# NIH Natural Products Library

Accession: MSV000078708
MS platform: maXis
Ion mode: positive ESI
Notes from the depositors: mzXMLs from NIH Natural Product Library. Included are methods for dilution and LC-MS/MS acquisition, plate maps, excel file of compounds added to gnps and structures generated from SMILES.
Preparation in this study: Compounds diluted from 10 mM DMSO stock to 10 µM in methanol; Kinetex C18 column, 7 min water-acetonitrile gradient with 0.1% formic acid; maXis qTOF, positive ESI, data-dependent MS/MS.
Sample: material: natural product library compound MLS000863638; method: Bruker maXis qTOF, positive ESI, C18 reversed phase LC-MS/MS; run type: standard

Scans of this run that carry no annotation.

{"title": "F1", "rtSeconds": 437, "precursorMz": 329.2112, "mass": [104.9162,108.9292,118.9263,134.9392,144.9331,166.9297,169.0346,170.9549,180.9425,194.9417,216.9828,230.9948,240.2560,256.2779], "int": [385,352,311,753,385,311,344,319,614,385,999,336,336,385]}

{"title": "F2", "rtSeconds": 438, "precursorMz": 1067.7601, "mass": [116.0592,308.9591,436.4287,440.4341,537.3947,538.3809,539.3917,551.4130,553.2599,553.3740,553.4276,554.3732,555.3777,577.3434], "int": [142,152,152,142,276,135,142,138,135,999,181,315,468,149]}

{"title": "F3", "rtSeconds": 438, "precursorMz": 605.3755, "mass": [128.9529,211.0568,256.8676,289.0828,315.1894,346.7878,375.3354,473.0100,518.6184,525.2023,537.3943,537.4559,538.3966,539.3863], "int": [161,189,133,172,147,133,158,123,151,151,999,116,428,189]}

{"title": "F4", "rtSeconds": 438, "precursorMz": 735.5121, "mass": [158.9577,182.9358,261.1469,323.1577,354.0080,380.2135,399.3006,481.4012,511.2882,537.3963,539.3679,657.4098,692.3069,712.7800], "int": [634,807,615,672,864,653,615,864,768,672,634,730,749,999]}

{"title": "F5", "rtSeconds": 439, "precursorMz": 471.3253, "mass": [125.0591,192.9763,225.9532,228.2897,263.0415,286.0284,370.0791,387.6798,469.3982], "int": [687,203,999,437,687,453,187,78,422]}

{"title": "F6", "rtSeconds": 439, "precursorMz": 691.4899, "mass": [133.1266,173.0795,264.1529,360.1832,433.2616,465.2415,497.9868,537.3954,606.4254,648.1696,687.9508,689.3500,689.4282,691.4973], "int": [98,88,98,80,74,88,98,141,82,108,90,88,90,999]}

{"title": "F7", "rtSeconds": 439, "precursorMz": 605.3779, "mass": [149.0884,187.9933,273.0445,310.3177,389.2583,401.3271,521.3637,536.2071,537.2985,537.3932,538.3956,539.3984,540.3849,603.4409], "int": [176,153,161,138,142,134,157,138,142,999,559,276,138,237]}

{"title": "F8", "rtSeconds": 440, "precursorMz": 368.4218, "mass": [123.0660,180.9088,200.2064,207.0480,218.8621,254.2742,268.0000,271.0158,324.0668,324.3254,335.8669,362.2978,368.4247], "int": [304,94,210,282,195,384,369,282,224,333,72,275,999]}

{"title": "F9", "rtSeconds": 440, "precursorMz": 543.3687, "mass": [162.9431,190.9603,218.9959,222.9859,236.9549,264.0494,284.0490,329.1117,351.2083,401.1716,479.3679,511.1662,540.4062,541.3928], "int": [359,381,328,343,420,397,351,458,328,343,389,381,999,374]}

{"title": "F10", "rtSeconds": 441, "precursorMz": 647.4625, "mass": [119.0848,147.1169,284.1968,371.1595,407.1698,441.1899,451.1280,473.3952,490.3595,539.3862,561.3820,603.4318,612.8899,647.4634], "int": [106,135,169,132,103,122,124,148,108,98,116,122,116,999]}

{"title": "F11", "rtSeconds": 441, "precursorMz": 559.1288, "mass": [177.1117,225.0684,231.0012,283.1140,355.2110,377.1808,397.1756,430.6931,435.2943,439.3398,473.9020,556.6011,557.4278,559.1307], "int": [999,803,666,666,470,627,451,920,823,823,588,920,705,529]}

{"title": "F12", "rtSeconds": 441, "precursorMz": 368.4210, "mass": [95.0927,111.0793,151.1124,175.0833,183.1835,184.8899,210.8168,267.0009,287.1740,310.7037,311.1600,312.3126], "int": [864,672,999,730,711,999,269,327,576,845,864,288]}

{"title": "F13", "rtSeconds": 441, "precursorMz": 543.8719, "mass": [101.9106,160.9251,195.0722,204.1373,249.9795,251.1610,275.0611,288.0380,341.2725,410.1472,513.3558,540.3795,540.8478,541.4131], "int": [811,749,936,718,718,702,687,734,718,702,718,999,671,687]}

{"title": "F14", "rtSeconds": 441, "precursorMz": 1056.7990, "mass": [537.3961,538.3993,539.3990,540.3971,541.3945], "int": [999,949,499,138,28]}

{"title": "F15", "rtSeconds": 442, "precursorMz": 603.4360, "mass": [133.0878,185.0823,196.9756,198.1534,247.1463,256.1346,259.3170,363.1020,430.9249,537.3947,538.3995,539.3914,560.1713,601.4686], "int": [273,350,252,278,252,247,319,268,237,999,417,335,227,526]}

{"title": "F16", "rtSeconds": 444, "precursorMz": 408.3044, "mass": [138.0536,150.0944,152.0902,164.1078,178.1231,206.1127,207.1513,240.8660,250.1784,266.1755,369.9240], "int": [584,521,117,797,999,276,436,414,468,372,53]}

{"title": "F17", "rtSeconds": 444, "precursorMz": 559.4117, "mass": [120.0904,187.1049,200.9507,279.1496,279.2727,300.2716,302.2130,359.2134,376.0800,432.8520,473.3606,541.1859,549.4075,559.4186], "int": [96,86,101,79,88,81,108,106,81,108,115,108,98,999]}

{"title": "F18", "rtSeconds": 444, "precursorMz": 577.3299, "mass": [131.1066,159.9580,165.0193,168.9376,187.9607,218.0950,240.9590,241.9689,345.2365,409.1518,418.2117,468.2992,546.7609,575.3958], "int": [513,706,467,806,403,687,953,623,458,999,385,422,412,770]}

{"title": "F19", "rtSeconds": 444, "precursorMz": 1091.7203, "mass": [187.8543,240.9615,242.9600,291.8779,409.1446,410.1552,411.1476,437.2108,468.9799,577.2430,577.3361,578.3431,579.3281,580.3530], "int": [101,190,117,99,408,278,179,101,107,107,999,519,329,175]}

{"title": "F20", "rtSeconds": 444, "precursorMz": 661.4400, "mass": [215.0892,231.0042,261.0440,273.0481,301.2173,302.2026,309.6627,409.1482,505.3291,551.2985,604.4199,615.4401,639.0915,659.4935], "int": [678,821,500,749,500,999,838,749,696,500,660,571,553,535]}

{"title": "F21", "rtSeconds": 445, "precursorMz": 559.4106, "mass": [174.1365,245.8710,293.0794,293.1544,301.2147,302.2163,396.1409,423.9047,473.3388,501.5555,519.3573,546.2071,556.4742,559.4167], "int": [395,338,387,346,508,274,314,298,443,387,274,306,322,999]}

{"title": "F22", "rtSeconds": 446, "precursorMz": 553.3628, "mass": [115.9648,184.8952,190.1142,298.3534,301.2111,313.1783,436.9691,473.3603,518.8492,550.6328,550.6424,551.4014,551.6265,551.8450], "int": [434,396,434,434,452,434,471,434,358,396,368,368,999,519]}

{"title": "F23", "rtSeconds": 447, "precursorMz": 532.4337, "mass": [105.0078,115.0212,123.1146,142.1550,143.0180,144.0263,161.0322,313.0269,369.2038,487.4240,488.3471,494.2719,530.3870,530.4883], "int": [362,621,378,299,999,393,322,378,511,291,354,440,338,417]}

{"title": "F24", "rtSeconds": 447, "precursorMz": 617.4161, "mass": [164.9292,168.9389,170.9402,217.1284,218.9828,222.0597,222.9503,222.9979,240.9583,242.9577,407.2499,409.1494,577.3400,617.4248], "int": [233,388,310,228,218,209,301,247,999,582,238,475,364,931]}

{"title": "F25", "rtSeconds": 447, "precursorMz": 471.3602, "mass": [137.0102,151.1392,151.9723,164.9272,172.1157,181.0856,201.0945,260.9602,309.9743,373.2789,385.3181,391.8150,469.4323,469.5099], "int": [451,564,628,564,677,548,709,773,532,999,693,532,580,435]}

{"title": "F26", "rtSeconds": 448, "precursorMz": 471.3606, "mass": [129.8381,144.0789,172.1200,173.1148,185.0334,299.8752,307.9804,311.8525,326.8858,327.2926,330.3386,351.6602,463.1365,471.3660], "int": [99,113,84,93,93,84,88,81,79,106,84,84,104,999]}

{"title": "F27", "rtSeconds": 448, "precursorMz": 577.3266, "mass": [168.9415,170.9393,186.9498,224.9520,236.2152,240.9590,242.9559,305.1786,365.1602,379.7480,411.1509,466.7715,574.3942,575.4023], "int": [282,603,275,282,268,999,322,375,302,288,275,342,885,436]}

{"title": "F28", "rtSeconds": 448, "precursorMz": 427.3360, "mass": [144.0025,179.1039,262.8834,277.2408,287.2651,291.3308,296.1849,309.2811,389.2116,410.3448,424.4050,425.2870,425.3280,427.3396], "int": [125,187,210,125,255,199,204,199,244,187,227,193,102,999]}

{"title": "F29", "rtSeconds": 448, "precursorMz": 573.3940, "mass": [133.0716,161.1332,186.9389,188.1109,199.9419,240.9593,311.2900,331.1277,394.0325,409.1508,540.9313,541.9641,570.3492,573.3955], "int": [161,202,224,305,179,385,197,193,166,224,211,166,202,999]}

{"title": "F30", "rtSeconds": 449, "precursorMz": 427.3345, "mass": [97.1122,121.9273,206.0328,219.0273,249.1433,256.1249,305.8744,308.0014,311.2928,312.8018,371.1674,388.8152,409.2208,427.3403], "int": [140,63,200,159,98,98,127,98,149,70,105,117,70,999]}

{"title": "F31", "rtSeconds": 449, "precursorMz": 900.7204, "mass": [100.0785,117.0197,143.0184,147.1108,151.1508,163.1496,198.1843,220.0004,228.1945,449.2152,537.4064,538.4057,896.5710,897.6022], "int": [376,384,550,521,376,999,413,427,507,369,739,818,384,492]}

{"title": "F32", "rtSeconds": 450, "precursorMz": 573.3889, "mass": [133.0992,142.9345,196.9392,240.9588,283.2616,317.1997,405.2045,409.1474,417.2315,431.2015,455.4121,462.1648,505.3204,570.5443], "int": [494,422,536,999,577,433,433,402,371,412,381,361,412,350]}

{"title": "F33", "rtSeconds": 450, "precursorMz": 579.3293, "mass": [168.9363,200.8661,222.9476,240.9597,242.9636,243.9587,344.3165,391.2601,409.1307,411.1353,411.1653,420.3392,577.3079,577.4047], "int": [596,354,274,999,250,306,298,306,500,370,467,250,596,282]}

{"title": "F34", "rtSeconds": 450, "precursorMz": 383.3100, "mass": [102.0573,105.0691,167.1791,208.0717,276.9127,324.3393,324.7086,381.3241,383.3150], "int": [227,303,131,282,193,248,34,152,999]}

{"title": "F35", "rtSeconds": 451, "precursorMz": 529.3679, "mass": [105.0018,115.0217,116.0248,123.0771,143.0157,177.1170,206.8763,255.9368,265.1244,306.1179,342.2646,490.3153,527.2886,529.3714], "int": [147,218,141,124,377,130,121,130,127,130,186,159,124,999]}

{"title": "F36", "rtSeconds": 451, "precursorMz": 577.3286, "mass": [115.0194,168.9364,170.9406,196.7827,240.9570,241.9688,242.9493,247.0459,359.1454,369.1453,371.1595,411.1352,493.2637,575.3535], "int": [260,406,293,340,999,326,300,306,306,306,260,519,406,340]}

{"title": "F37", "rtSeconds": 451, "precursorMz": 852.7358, "mass": [143.0157,184.8818,193.8786,197.0899,197.9767,329.2070,335.1780,338.3378,389.8792,395.3332,451.9610,537.3955,539.4138,790.3309], "int": [803,272,303,316,278,386,285,310,405,291,285,999,316,322]}

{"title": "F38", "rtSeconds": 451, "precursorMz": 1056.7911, "mass": [537.3959,538.3992,539.3979,540.3986], "int": [999,878,457,126]}

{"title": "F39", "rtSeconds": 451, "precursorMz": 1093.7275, "mass": [215.7990,240.9635,242.1279,242.9577,268.9785,409.1473,410.1494,411.1568,494.0995,577.3377,578.3350,578.3881,579.3314,580.3446], "int": [96,194,89,123,96,485,119,283,112,999,425,92,481,204]}

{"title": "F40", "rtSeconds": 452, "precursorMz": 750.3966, "mass": [148.1204,155.0721,289.0184,487.1824,537.3992,693.3489,695.3406,696.0716,696.3574,709.3845,710.3899,711.3825,712.3825,713.3821], "int": [141,171,155,215,209,524,372,152,176,999,448,505,312,187]}

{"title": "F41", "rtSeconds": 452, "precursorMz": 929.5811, "mass": [116.0527,128.1390,143.0153,172.1170,174.1075,244.0736,302.1263,321.1356,415.1864,416.1923,417.1845,537.3934,538.3950,539.3875], "int": [509,162,144,484,150,147,144,159,999,319,375,315,534,222]}

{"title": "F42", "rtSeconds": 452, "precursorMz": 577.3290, "mass": [122.9321,143.0225,170.9374,198.9468,240.9595,241.9699,242.9556,255.2305,345.8802,376.3269,409.1501,574.4153,575.3744,575.4066], "int": [407,453,740,389,472,407,999,389,453,462,870,777,389,990]}

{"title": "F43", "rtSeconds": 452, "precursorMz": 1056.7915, "mass": [537.3956,538.3992,539.3972,540.3967,541.4022], "int": [999,964,391,126,23]}

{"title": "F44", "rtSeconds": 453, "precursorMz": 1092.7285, "mass": [168.9413,216.9224,240.9583,242.9583,373.8060,409.1413,410.1411,411.1517,577.3350,577.3978,578.3318,579.3324,580.3336,581.3378], "int": [130,99,353,191,133,486,166,158,999,166,423,673,259,166]}

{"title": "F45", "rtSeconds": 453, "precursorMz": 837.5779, "mass": [169.7909,184.8904,226.9523,242.1867,252.8702,318.9316,319.2196,537.4102,538.4006,598.3431,615.5632,714.4012,772.4555,829.7361], "int": [492,633,999,506,535,535,577,520,717,535,506,647,464,605]}

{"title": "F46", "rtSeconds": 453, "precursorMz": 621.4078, "mass": [136.9101,240.9617,241.9637,242.9586,409.1526,410.1509,411.1500,537.3937,577.3368,578.3405,579.3284,602.0146,619.4284,621.4153], "int": [183,999,234,558,324,285,265,472,585,277,320,211,203,578]}

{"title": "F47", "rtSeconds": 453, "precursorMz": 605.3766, "mass": [125.1279,174.1888,180.9784,198.9803,208.9798,329.1022,439.3227,452.0072,537.3907,538.3953,539.4014,540.4008,600.6428,603.4236], "int": [140,181,143,177,174,160,147,143,999,426,269,266,198,372]}

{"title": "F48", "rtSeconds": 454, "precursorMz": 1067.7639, "mass": [133.1013,280.2644,537.3853,551.4144,552.3704,552.4148,553.2691,553.3747,553.4331,554.3806,555.3571,555.3906,556.3624,639.8306], "int": [159,166,273,384,176,287,183,999,214,684,318,194,218,159]}

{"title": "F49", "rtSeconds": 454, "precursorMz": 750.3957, "mass": [174.8883,253.0758,291.9864,448.1901,537.3758,538.3972,653.3395,685.4263,693.3429,694.3558,709.3795,710.3854,711.3826,712.3911], "int": [194,168,147,147,197,290,236,144,251,165,999,449,479,147]}

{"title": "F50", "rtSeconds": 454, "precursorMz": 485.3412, "mass": [140.1403,149.1078,213.1261,240.7916,254.1154,273.9265,383.1682,383.8191,412.1565,427.3082,469.2035,483.2757,483.3939,485.3376], "int": [178,213,218,115,49,107,53,44,93,93,133,226,89,999]}

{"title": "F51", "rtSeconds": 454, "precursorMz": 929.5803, "mass": [116.0483,137.0824,172.1153,186.8761,195.8678,259.0954,303.8861,404.9195,413.1916,415.1885,416.1981,537.3969,538.3962,926.6227], "int": [216,235,370,216,221,192,202,283,235,999,365,591,255,279]}

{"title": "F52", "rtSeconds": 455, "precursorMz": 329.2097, "mass": [104.1144,126.0380,134.9386,146.0252,146.9599,148.9403,149.0519,149.1759,162.9412,164.9308,180.9511,193.0564,222.9919,234.9564], "int": [376,446,517,418,397,390,383,418,446,397,999,383,545,503]}

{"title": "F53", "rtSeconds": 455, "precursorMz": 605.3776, "mass": [215.0919,282.2806,301.0202,310.3107,443.3997,504.9798,505.1811,537.3936,538.3966,538.4033,539.3997,603.3239,603.4076,603.4647], "int": [248,525,231,254,231,288,248,999,418,660,756,220,271,215]}

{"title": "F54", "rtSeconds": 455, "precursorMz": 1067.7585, "mass": [154.0946,184.8790,537.3806,538.3953,544.3757,551.4100,551.8824,552.4067,553.3675,554.3719,555.3544,555.3899,556.3613,863.7533], "int": [161,113,293,203,121,152,135,110,999,183,231,138,116,107]}

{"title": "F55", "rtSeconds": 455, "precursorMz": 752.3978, "mass": [200.8687,321.2354,425.2086,425.2907,440.0783,655.3237,693.3168,693.3503,709.3779,710.3808,711.3761,712.3862,749.5305,750.5370], "int": [237,221,204,216,270,237,329,824,978,999,454,266,970,629]}

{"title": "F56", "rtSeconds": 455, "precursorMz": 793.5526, "mass": [105.0038,143.0200,191.0264,277.1843,280.1912,329.1890,440.1534,451.3010,534.3730,535.3949,537.3815,537.3982,617.4062,793.5596], "int": [280,304,286,415,275,257,263,251,257,280,368,315,263,999]}

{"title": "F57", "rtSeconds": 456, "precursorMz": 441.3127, "mass": [142.9391,156.0725,157.0812,200.2374,239.1361,284.1194,317.2950,383.1645,385.2282,387.1212,399.2525,410.1832,439.4981,441.3144], "int": [494,515,400,442,379,442,431,305,410,410,358,368,400,999]}

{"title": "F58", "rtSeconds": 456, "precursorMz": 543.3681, "mass": [154.9854,169.0344,199.1742,219.0005,234.9533,240.9616,257.1481,357.1678,393.3687,401.1517,454.1722,512.1792,540.3929,541.4017], "int": [312,337,261,274,280,356,318,293,286,274,261,261,999,452]}

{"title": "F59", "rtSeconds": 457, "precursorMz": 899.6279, "mass": [148.1616,349.2047,365.3654,385.2418,389.2742,515.4186,536.7177,537.2125,537.2919,537.3957,538.3950,539.3967,611.2255,651.7878], "int": [50,42,40,72,47,46,52,45,50,999,471,160,40,46]}

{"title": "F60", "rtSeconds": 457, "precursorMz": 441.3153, "mass": [149.1371,194.7776,194.9721,287.3257,311.3074,342.2475,379.1934,385.2245,426.2929,435.0409,438.0808,438.2474,438.6809,441.3182], "int": [135,135,234,290,305,276,184,312,220,113,113,170,85,999]}

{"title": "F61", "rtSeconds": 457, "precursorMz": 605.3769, "mass": [95.0170,149.0666,185.9930,200.9563,208.1780,215.1650,281.2985,408.0940,535.6807,537.3953,538.4049,539.4034,603.2752,603.4082], "int": [170,242,197,170,197,166,215,282,255,999,645,426,215,408]}

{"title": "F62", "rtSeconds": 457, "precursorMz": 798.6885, "mass": [115.0206,143.0153,161.0255,284.2944,329.2164,331.1275,346.1653,347.2289,435.2236,537.4001,541.7785,543.3604,544.3805,795.5353], "int": [500,700,279,999,446,240,264,250,255,485,274,250,431,495]}

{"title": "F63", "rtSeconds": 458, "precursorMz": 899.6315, "mass": [250.1747,255.9369,337.0975,369.2028,383.3245,385.2330,416.0329,425.1145,461.8438,476.9224,537.3963,538.3953,539.3969,540.3984], "int": [34,28,32,29,29,76,30,28,32,32,999,243,143,37]}

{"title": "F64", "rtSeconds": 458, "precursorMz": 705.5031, "mass": [125.0435,242.9245,321.2427,431.9083,479.2488,491.9209,514.7186,537.3839,537.4374,592.3895,661.4349,687.7112,703.5175,705.5071], "int": [169,189,193,161,181,150,150,488,161,161,181,157,437,999]}

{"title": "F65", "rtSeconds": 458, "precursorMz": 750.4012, "mass": [215.1914,226.9525,241.1348,653.2961,693.3529,693.4153,694.3452,695.3448,709.3757,710.3799,711.3817,712.3889,713.3776,747.5301], "int": [150,272,150,233,376,154,347,244,999,809,988,290,158,200]}

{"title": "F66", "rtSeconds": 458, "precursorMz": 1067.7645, "mass": [158.9653,205.9242,226.1985,268.8546,371.1557,403.0717,418.3379,442.2022,537.3970,551.4081,553.3718,553.4783,554.3712,555.3712], "int": [182,190,210,194,186,186,219,190,322,512,999,186,272,227]}

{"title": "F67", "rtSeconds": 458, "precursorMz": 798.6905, "mass": [129.9901,136.9427,143.0168,145.0265,172.9723,184.8954,208.1780,304.1606,329.2103,375.6748,459.2767,538.4114,677.3121,796.5449], "int": [516,483,999,505,516,461,659,516,527,538,637,604,549,538]}

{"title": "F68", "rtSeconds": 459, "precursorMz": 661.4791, "mass": [162.9344,184.8883,216.9876,232.9988,277.2108,320.8740,385.2313,390.2053,391.1494,392.3391,526.9457,533.3246,658.3231,661.4842], "int": [126,158,171,133,149,196,142,139,152,171,152,145,158,999]}

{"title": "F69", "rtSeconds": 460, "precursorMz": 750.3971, "mass": [158.9677,387.2133,443.2111,533.0396,537.3972,613.8951,653.3200,693.3380,694.3557,695.3589,709.3855,710.3906,711.3707,712.3781], "int": [84,87,82,78,110,91,82,140,143,108,999,322,265,242]}

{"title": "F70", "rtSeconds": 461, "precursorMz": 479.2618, "mass": [144.0930,183.9707,185.0304,185.1685,235.8570,253.1359,277.7808,307.1038,365.1101,473.1217,477.3173], "int": [999,244,577,600,111,466,244,644,844,866,755]}

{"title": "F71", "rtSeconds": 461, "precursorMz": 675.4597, "mass": [160.1139,184.8869,217.1077,272.2589,411.8412,535.8643,536.4312,537.3948,538.3907,606.9072,638.4416,672.9155,673.4258,675.4597], "int": [197,197,327,193,224,197,229,726,506,260,202,224,300,999]}

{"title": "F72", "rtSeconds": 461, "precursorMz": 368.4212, "mass": [117.0582,198.8371,233.9170,273.1594,311.2929,324.3228,368.4256], "int": [150,170,147,117,137,114,999]}

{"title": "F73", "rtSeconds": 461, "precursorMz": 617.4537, "mass": [188.9508,222.9566,238.0015,240.9603,242.9568,302.8460,330.1116,410.1549,537.4135,577.3311,578.3417,579.3294,615.6133,617.4576], "int": [182,329,116,531,361,118,188,143,118,340,232,129,120,999]}

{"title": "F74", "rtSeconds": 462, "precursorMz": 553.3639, "mass": [107.9716,144.0790,168.9026,298.3572,299.3550,321.3677,413.1113,444.1429,487.3937,524.3088,550.6229,551.3840,551.4202,551.6323], "int": [361,453,389,490,361,435,342,314,398,389,999,721,389,777]}

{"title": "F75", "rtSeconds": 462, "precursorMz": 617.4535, "mass": [125.0257,131.9924,144.0766,163.1509,222.9497,225.9502,240.9604,242.9597,409.1507,523.2384,577.3370,578.3434,613.4471,617.4598], "int": [103,124,117,103,112,105,999,229,354,108,361,146,141,624]}

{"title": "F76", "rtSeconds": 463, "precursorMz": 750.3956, "mass": [447.2264,537.3800,581.2766,654.3228,655.3652,693.3569,694.3807,695.3408,709.3780,710.3836,711.3793,712.3883,747.5476,748.5811], "int": [105,150,123,119,101,191,109,195,999,662,530,179,144,121]}

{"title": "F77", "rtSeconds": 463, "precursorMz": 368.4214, "mass": [169.9233,190.0595,225.8635,303.1861,310.3146,324.3324,339.1911,368.4257], "int": [184,210,237,204,230,230,151,999]}

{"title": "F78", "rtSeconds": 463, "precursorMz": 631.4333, "mass": [162.9473,318.9355,321.8817,355.8942,383.3208,443.8487,520.3060,575.3511,585.4587,586.4271,587.3962,628.3846,628.4584,631.4376], "int": [105,110,134,113,108,110,116,134,124,118,131,142,131,999]}

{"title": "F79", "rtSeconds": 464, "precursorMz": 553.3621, "mass": [133.0923,211.0049,226.9446,239.0656,257.1262,291.1747,298.3485,311.2971,362.9275,444.4445,490.3246,550.6310,551.3907,551.6273], "int": [362,345,318,283,327,310,407,433,292,513,530,999,318,663]}

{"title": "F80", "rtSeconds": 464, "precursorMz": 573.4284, "mass": [117.0908,168.9427,171.9244,186.8900,222.9506,240.9686,257.1134,295.1208,361.2725,480.3801,535.3496,541.6818,545.8635,571.3766], "int": [515,803,391,432,443,999,515,453,463,391,391,474,422,422]}

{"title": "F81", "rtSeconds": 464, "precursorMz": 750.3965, "mass": [126.9784,160.0462,385.2405,412.1653,447.1508,693.3497,694.3513,695.3466,696.3590,709.3826,710.3854,711.3867,712.3796,713.4501], "int": [123,126,133,130,126,256,183,153,213,999,551,489,242,130]}

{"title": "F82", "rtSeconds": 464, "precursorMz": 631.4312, "mass": [115.0772,149.0619,303.1689,330.1145,331.1315,343.0252,395.0171,399.8817,409.1444,537.3777,598.8843,628.8994,629.3705,629.4730], "int": [940,745,764,725,784,940,803,764,725,803,999,803,960,921]}

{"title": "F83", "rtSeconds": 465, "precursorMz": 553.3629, "mass": [107.9696,226.0880,263.0869,268.2905,268.8613,297.2788,297.3337,313.1669,385.1858,407.2304,512.0584,515.3740,550.6181,551.3713], "int": [266,266,266,340,300,320,300,300,353,280,273,320,999,686]}

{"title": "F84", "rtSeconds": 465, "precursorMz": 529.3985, "mass": [107.9696,115.0281,123.1188,143.0163,143.0417,157.0914,161.0272,267.0987,283.2583,307.8060,330.1543,482.3864,495.8314,509.4496], "int": [519,688,610,999,662,662,636,467,597,662,493,558,493,844]}

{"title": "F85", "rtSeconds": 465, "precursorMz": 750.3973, "mass": [159.1185,226.9507,272.0034,390.6700,489.1839,693.3593,694.3535,696.3602,709.3751,709.4686,710.3812,711.3840,712.3769,747.5874], "int": [173,240,166,184,198,364,438,268,999,166,424,561,417,173]}

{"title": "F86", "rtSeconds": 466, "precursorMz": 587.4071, "mass": [129.9879,142.1813,195.1363,216.9909,311.2621,313.2210,349.9940,373.1872,375.8526,411.3173,520.2654,584.3801,584.5251,585.3145], "int": [677,864,745,762,626,610,694,610,982,677,542,999,610,745]}

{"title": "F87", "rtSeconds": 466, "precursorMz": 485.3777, "mass": [127.0413,142.9418,182.8930,184.1036,279.8588,287.1644,297.1487,334.8217,347.3668,350.7432,369.2531,483.2728,483.3451,485.3824], "int": [253,283,229,259,235,295,253,180,271,217,108,156,175,999]}

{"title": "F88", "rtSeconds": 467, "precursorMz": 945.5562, "mass": [172.1144,173.1192,226.9460,227.0775,265.9604,346.7884,362.8521,430.9459,431.1624,536.1840,537.3934,538.3947,919.7776,943.7277], "int": [209,171,468,192,226,201,230,184,297,176,999,982,176,405]}

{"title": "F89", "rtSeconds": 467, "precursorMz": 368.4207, "mass": [124.9347,132.9892,229.0004,240.2614,256.2973,283.1246,285.1208,309.1206,324.3400,325.3336,368.4242], "int": [141,118,104,148,111,137,107,118,100,107,999]}

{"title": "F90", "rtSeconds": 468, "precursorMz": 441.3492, "mass": [129.9789,134.9981,138.1287,151.0930,184.8905,197.9714,257.3083,279.8921,311.3115,371.1793,388.9608,404.3600,423.3811,438.5040], "int": [895,957,978,916,978,770,791,812,728,749,666,999,791,895]}

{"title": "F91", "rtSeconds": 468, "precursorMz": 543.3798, "mass": [120.9864,139.0800,140.1642,171.1008,200.8692,275.8577,301.0589,339.1585,346.7957,473.9851,525.3535,540.4094,540.8626,543.3864], "int": [141,219,163,163,171,193,150,150,141,201,150,321,189,999]}
